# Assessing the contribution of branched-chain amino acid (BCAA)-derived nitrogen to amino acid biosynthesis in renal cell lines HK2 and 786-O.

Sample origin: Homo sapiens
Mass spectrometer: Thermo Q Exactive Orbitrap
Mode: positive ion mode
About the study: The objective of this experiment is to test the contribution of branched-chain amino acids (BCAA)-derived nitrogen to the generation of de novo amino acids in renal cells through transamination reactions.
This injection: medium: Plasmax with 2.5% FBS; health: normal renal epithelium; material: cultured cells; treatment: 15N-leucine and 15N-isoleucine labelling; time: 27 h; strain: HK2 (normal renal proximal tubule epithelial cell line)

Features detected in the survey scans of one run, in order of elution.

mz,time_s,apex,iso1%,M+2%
159.007,1239,9.7e4,-,-
98.984,1240,8.3e5,-,-
181.028,1242,9.4e4,-,-
119.039,1243,3.4e5,-,-
374.061,1243,2.9e5,-,-
284.196,1243,2.4e5,-,-
216.066,1244,9.4e5,-,-
143.039,1244,8.9e5,-,-
182.023,1246,6.0e5,-,-
140.997,1246,2.4e5,-,-
445.163,1246,1.4e5,-,-
165.067,1246,1.0e5,-,-
275.103,1247,1.3e5,-,-
223.050,1247,1.2e5,-,-
376.058,1247,1.0e5,-,-
97.991,1248,1.2e6,-,-
215.163,1248,1.9e5,-,-
197.016,1248,1.1e5,-,-
124.096,1248,1.0e5,-,-
98.984,1253,7.6e5,-,-
212.065,1253,1.1e5,-,-
462.145,1255,3.0e5,-,-
120.023,1255,1.6e5,-,-
212.080,1255,9.5e4,-,-
236.072,1256,2.8e5,-,-
304.265,1259,1.2e5,-,-
212.084,1261,2.3e5,-,-
213.093,1261,1.8e5,-,-
126.052,1261,1.1e5,-,-
195.087,1263,4.5e5,-,-
236.112,1263,3.4e5,-,-
212.103,1263,2.1e5,23,-
212.063,1263,1.2e5,-,-
171.137,1263,1.1e5,-,-
212.108,1263,9.7e4,-,-
196.080,1264,2.9e5,-,-
209.068,1264,9.5e4,-,-
143.106,1265,1.4e5,-,-
100.039,1265,1.4e5,-,-
98.984,1267,9.5e5,-,-
152.128,1267,1.6e5,-,-
202.068,1267,1.5e5,-,-
146.081,1267,1.4e5,-,-
199.179,1267,1.2e5,-,-
141.090,1268,1.7e5,-,-
134.081,1269,1.2e5,-,-
201.159,1269,9.9e4,-,-
556.439,1269,9.4e4,-,-
614.481,1269,9.1e4,-,-
289.227,1270,1.3e5,-,-
214.098,1272,2.3e5,-,-
570.455,1272,1.7e5,-,-
512.414,1272,1.4e5,-,-
526.429,1273,2.6e5,39,-
212.086,1273,2.3e5,-,-
254.173,1273,1.7e5,-,-
406.221,1273,1.1e5,-,-
260.185,1273,1.1e5,-,-
343.294,1273,9.5e4,-,-
468.388,1274,2.0e5,-,-
232.190,1276,6.2e5,-,-
482.403,1276,3.8e5,30,-
540.445,1276,1.5e5,-,-
316.187,1277,9.5e5,19,-
424.361,1277,2.6e5,30,-
172.132,1277,2.0e5,-,-
496.419,1277,1.8e5,-,-
173.092,1277,1.1e5,-,-
293.221,1277,1.0e5,-,-
438.377,1278,4.9e5,23,-
220.132,1278,2.0e5,-,-
212.127,1278,1.3e5,-,-
271.200,1278,1.0e5,-,-
260.221,1280,5.7e5,15,-
332.161,1280,3.0e5,24,-
380.335,1280,2.7e5,-,-
137.070,1280,2.3e5,-,-
330.216,1280,1.1e5,-,-
132.076,1280,1.1e5,-,-
234.185,1280,1.1e5,-,-
318.263,1280,9.4e4,-,-
251.174,1281,3.9e5,-,-
326.208,1281,2.8e5,-,-
452.393,1281,2.6e5,42,-
282.203,1281,2.5e5,-,-
106.086,1281,2.4e5,-,-
161.095,1281,1.4e5,-,-
328.983,1281,1.0e5,-,-
304.232,1281,1.0e5,-,-
187.143,1281,9.1e4,-,-
394.351,1282,4.9e5,25,-
336.309,1282,2.4e5,-,-
348.027,1282,1.8e5,-,-
313.189,1282,1.7e5,-,-
154.122,1282,1.6e5,-,-
294.205,1282,9.7e4,-,-
98.984,1283,1.1e6,-,-
230.247,1283,1.6e5,-,-
244.153,1283,1.1e5,-,-
212.164,1283,1.0e5,-,-
